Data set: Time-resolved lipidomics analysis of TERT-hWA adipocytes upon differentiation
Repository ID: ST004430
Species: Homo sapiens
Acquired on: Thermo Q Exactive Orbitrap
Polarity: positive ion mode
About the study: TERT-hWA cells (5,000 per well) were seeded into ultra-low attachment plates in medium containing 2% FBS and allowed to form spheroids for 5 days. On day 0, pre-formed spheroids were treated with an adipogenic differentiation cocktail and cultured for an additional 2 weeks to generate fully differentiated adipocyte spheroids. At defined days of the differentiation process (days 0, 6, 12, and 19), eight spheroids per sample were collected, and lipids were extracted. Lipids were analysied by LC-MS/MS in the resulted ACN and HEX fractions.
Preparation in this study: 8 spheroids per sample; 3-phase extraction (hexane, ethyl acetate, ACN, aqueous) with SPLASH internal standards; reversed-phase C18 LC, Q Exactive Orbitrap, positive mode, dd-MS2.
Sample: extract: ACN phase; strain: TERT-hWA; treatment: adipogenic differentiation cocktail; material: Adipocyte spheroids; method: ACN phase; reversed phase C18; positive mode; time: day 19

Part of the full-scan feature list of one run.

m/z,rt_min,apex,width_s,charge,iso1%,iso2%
796.5265,10.82,1.3e5,11,-,-,-
777.5679,10.82,1.1e5,11,-,-,-
452.2776,10.82,9.3e4,11,-,-,-
767.6280,10.82,5.3e4,19,-,-,-
1075.7134,10.86,1.9e5,13,1,73,-
708.5632,10.86,1.8e5,11,-,-,-
721.5079,10.86,1.6e5,13,-,-,-
750.5237,10.86,1.3e5,8,-,-,-
794.6073,10.86,7.7e4,27,-,-,-
627.2183,10.86,4.1e4,43,-,-,-
290.8669,10.91,9.1e4,309,-,-,-
580.4947,10.91,7.3e4,16,-,-,-
585.4498,10.95,1.2e5,16,1,51,-
608.5260,10.95,1.1e5,22,-,-,-
670.1524,10.95,8.8e4,11,-,-,-
906.8277,10.95,5.3e4,19,-,-,-
616.8169,10.95,5.1e4,22,-,-,-
270.3157,10.95,4.5e4,16,-,-,-
480.3536,10.95,4.2e4,33,-,-,-
259.1521,10.95,4.1e4,19,-,-,-
332.9159,10.95,3.8e4,22,-,-,-
740.5573,11.00,1.1e5,40,1,47,-
668.6197,11.00,7.0e4,22,-,-,-
548.8289,11.00,5.5e4,70,-,-,-
731.5789,11.00,4.9e4,43,-,-,-
651.8670,11.00,4.9e4,22,-,-,-
385.1841,11.00,4.9e4,19,-,-,-
769.5939,11.00,4.7e4,32,-,-,-
325.1625,11.00,4.7e4,24,-,-,-
694.8341,11.00,4.6e4,30,-,-,-
276.1194,11.00,4.0e4,13,-,-,-
514.8761,11.00,3.9e4,27,-,-,-
269.0744,11.04,5.0e4,19,-,-,-
562.8182,11.04,4.7e4,27,-,-,-
360.3111,11.04,4.4e4,19,-,-,-
313.2358,11.04,4.2e4,30,-,-,-
316.2485,11.04,3.8e4,14,-,-,-
513.3716,11.09,4.9e4,24,-,-,-
640.8341,11.09,4.7e4,27,-,-,-
750.7949,11.09,4.6e4,22,-,-,-
641.8382,11.09,4.3e4,24,-,-,-
265.1802,11.09,3.6e4,11,-,-,-
689.5325,11.13,1.1e5,16,-,-,-
399.1783,11.13,4.6e4,19,-,-,-
896.7973,11.18,5.0e4,22,-,-,-
274.8815,11.18,4.8e4,27,-,-,-
336.2383,11.18,4.1e4,13,-,-,-
422.3850,11.18,3.6e4,43,-,-,-
550.2184,11.22,1.9e5,16,1,57,-
518.5153,11.22,7.2e4,13,-,-,-
576.5565,11.22,5.2e4,19,-,-,-
532.4403,11.27,1.9e5,16,-,-,-
560.4717,11.27,9.7e4,13,-,-,-
876.5697,11.27,8.0e4,29,1,76,-
276.2173,11.27,4.5e4,22,-,-,-
258.1704,11.27,4.0e4,22,-,-,-
1122.5070,11.31,4.6e4,13,-,-,-
798.5975,11.31,4.5e4,16,-,-,-
771.5742,11.36,1.7e5,21,2,74,-
766.5357,11.36,1.7e5,19,1,43,-
986.5299,11.36,1.2e5,27,1,46,-
624.5204,11.36,1.2e5,16,1,45,-
730.5754,11.36,1.1e5,51,-,-,-
779.0811,11.36,1.0e5,19,2,72,-
629.4766,11.36,8.8e4,13,-,-,-
908.5141,11.36,7.2e4,21,-,-,-
788.5168,11.36,6.8e4,11,-,-,-
364.2337,11.36,5.6e4,586,-,-,-
615.4872,11.36,4.8e4,105,-,-,-
276.1809,11.36,4.3e4,32,-,-,-
326.2542,11.36,3.9e4,27,-,-,-
840.5261,11.40,1.6e5,27,1,55,38
760.6786,11.40,1.4e5,24,-,-,-
867.5456,11.40,1.0e5,21,-,-,-
858.5989,11.40,7.6e4,16,-,-,-
760.4728,11.40,6.4e4,21,-,-,-
714.5457,11.40,5.6e4,11,-,-,-
866.5324,11.40,4.7e4,16,-,-,-
726.5436,11.45,1.5e5,46,1,49,-
898.4779,11.45,1.5e5,16,-,-,-
824.5359,11.45,8.6e4,19,-,-,-
832.5836,11.45,8.2e4,27,-,-,-
456.2305,11.45,5.5e4,391,-,-,-
757.6244,11.45,5.1e4,27,-,-,-
598.5057,11.45,4.7e4,21,-,-,-
966.4674,11.49,9.0e4,16,-,-,-
794.5692,11.49,8.2e4,21,-,-,-
795.5734,11.49,7.8e4,24,2,69,-
820.4619,11.49,6.8e4,11,-,-,-
406.3295,11.49,3.8e4,21,-,-,-
812.5184,11.54,1.2e5,13,1,53,-
692.5225,11.54,6.1e4,13,-,-,-
286.2017,11.54,4.5e4,137,-,-,-
390.2489,11.54,4.1e4,27,-,-,-
738.6244,11.62,8.8e4,11,-,-,-
300.2537,11.62,3.4e4,21,-,-,-
513.3716,11.67,4.6e4,19,-,-,-
752.5605,11.71,1.5e5,19,1,45,-
318.2279,11.71,6.3e4,857,-,-,-
299.2585,11.71,4.4e4,167,-,-,-
748.5859,11.76,6.5e4,48,-,-,-
377.3268,11.76,4.3e4,16,-,-,-
330.1701,11.80,3.8e4,21,-,-,-
346.2227,11.85,7.8e4,1705,-,-,-
640.8349,11.85,5.9e4,263,-,-,-
596.6101,11.89,9.8e4,21,-,-,-
426.8423,11.89,8.0e4,317,-,-,-
949.7953,11.89,7.3e4,16,-,-,-
537.5029,11.89,5.7e4,11,-,-,-
393.2886,11.89,4.6e4,16,-,-,-
974.8152,11.89,4.6e4,21,-,-,-
1096.0476,11.94,1.7e5,11,1,79,-
436.8711,11.94,1.4e5,333,-,-,-
453.3261,11.94,1.1e5,1904,-,-,-
309.1312,11.94,4.2e4,35,-,-,-
326.2690,11.94,3.6e4,24,-,-,-
309.2839,11.94,3.5e4,21,-,-,-
504.8599,11.98,1.0e5,330,-,-,-
800.6168,11.98,6.1e4,40,-,-,-
359.2544,11.98,5.1e4,228,-,-,-
557.4459,11.98,4.3e4,64,-,-,-
352.2485,11.98,4.1e4,45,-,-,-
302.2330,11.98,3.6e4,29,-,-,-
635.8802,11.98,3.5e4,16,-,-,-
750.5391,12.02,1.6e5,16,1,36,-
712.2352,12.02,1.4e5,13,-,-,-
713.2362,12.02,1.1e5,11,1,61,-
532.5314,12.02,9.0e4,21,-,-,-
772.5236,12.02,8.8e4,13,-,-,-
296.2436,12.02,5.3e4,113,-,-,-
420.2603,12.02,4.4e4,84,-,-,-
286.2744,12.02,3.9e4,27,-,-,-
350.2178,12.07,4.7e4,121,-,-,-
316.2486,12.07,4.4e4,67,-,-,-
258.2068,12.07,4.3e4,59,-,-,-
322.2957,12.07,3.6e4,24,-,-,-
631.4710,12.11,1.0e5,13,-,-,-
320.2437,12.11,4.0e4,40,-,-,-
283.1906,12.16,3.9e4,67,-,-,-
752.5600,12.20,1.4e5,19,-,-,-
612.5578,12.20,1.1e5,11,-,-,-
549.4886,12.20,1.0e5,11,-,-,-
882.4835,12.20,6.8e4,13,-,-,-
474.4892,12.20,6.7e4,19,-,-,-
415.1862,12.20,4.2e4,78,-,-,-
360.3114,12.20,4.1e4,70,-,-,-
404.2651,12.20,3.9e4,21,-,-,-
309.1678,12.20,3.9e4,68,-,-,-
406.3297,12.20,3.8e4,49,-,-,-
360.2377,12.20,3.5e4,24,-,-,-
679.4321,12.25,1.9e5,11,1,52,-
563.4660,12.25,1.7e5,13,1,39,-
814.4962,12.25,1.3e5,16,1,42,-
766.5745,12.25,7.6e4,35,-,-,-
717.3877,12.25,6.6e4,11,-,-,-
295.1156,12.25,4.7e4,81,-,-,-
271.2271,12.25,4.5e4,102,-,-,-
455.3142,12.25,4.2e4,64,-,-,-
257.1000,12.25,4.1e4,24,-,-,-
452.3377,12.25,3.5e4,21,-,-,-
724.4910,12.29,1.0e5,11,-,-,-
641.5128,12.34,1.4e5,16,-,-,-
636.5579,12.34,1.1e5,16,-,-,-
276.1195,12.34,4.7e4,169,-,-,-
265.1802,12.34,4.0e4,30,-,-,-
375.0669,12.34,3.7e4,25,-,-,-
408.3113,12.34,3.7e4,32,-,-,-
772.6220,12.38,1.6e5,43,1,50,-
397.1843,12.38,3.7e4,33,-,-,-
838.6333,12.43,5.5e4,33,-,-,-
796.5854,12.43,5.4e4,11,-,-,-
284.1862,12.47,4.2e4,126,-,-,-
476.9059,12.52,3.9e4,38,-,-,-
770.5702,12.57,1.3e5,14,1,50,-
316.2122,12.57,5.3e4,258,-,-,-
768.5889,12.61,5.6e4,30,-,-,-
326.2690,12.61,4.0e4,41,-,-,-
309.2839,12.61,3.4e4,27,-,-,-
785.6543,12.66,1.9e5,65,1,52,-
680.5837,12.66,1.9e5,14,-,-,-
814.6328,12.66,1.4e5,62,-,-,-
816.6469,12.66,5.3e4,24,-,-,-
312.2530,12.70,4.1e4,92,-,-,-
358.8543,12.75,8.5e4,381,-,-,-
551.5525,12.75,6.7e4,11,-,-,-
297.1686,12.75,3.5e4,44,-,-,-
720.5909,12.79,8.4e4,49,1,47,-
311.1847,12.79,4.3e4,65,-,-,-
536.8792,12.79,3.6e4,27,-,-,-
448.3506,12.79,3.3e4,27,-,-,-
647.4659,12.84,1.6e5,27,1,42,-
654.5675,12.84,1.6e5,24,1,43,-
787.8421,12.84,4.2e4,27,-,-,-
281.1365,12.84,4.1e4,62,-,-,-
297.1314,12.84,4.0e4,63,-,-,-
327.3820,12.84,3.6e4,30,-,-,-
768.5527,12.93,1.2e5,16,1,55,-
717.5636,12.93,5.6e4,41,-,-,-
878.5871,12.93,4.7e4,14,-,-,-
572.8479,12.97,7.4e4,400,-,-,-
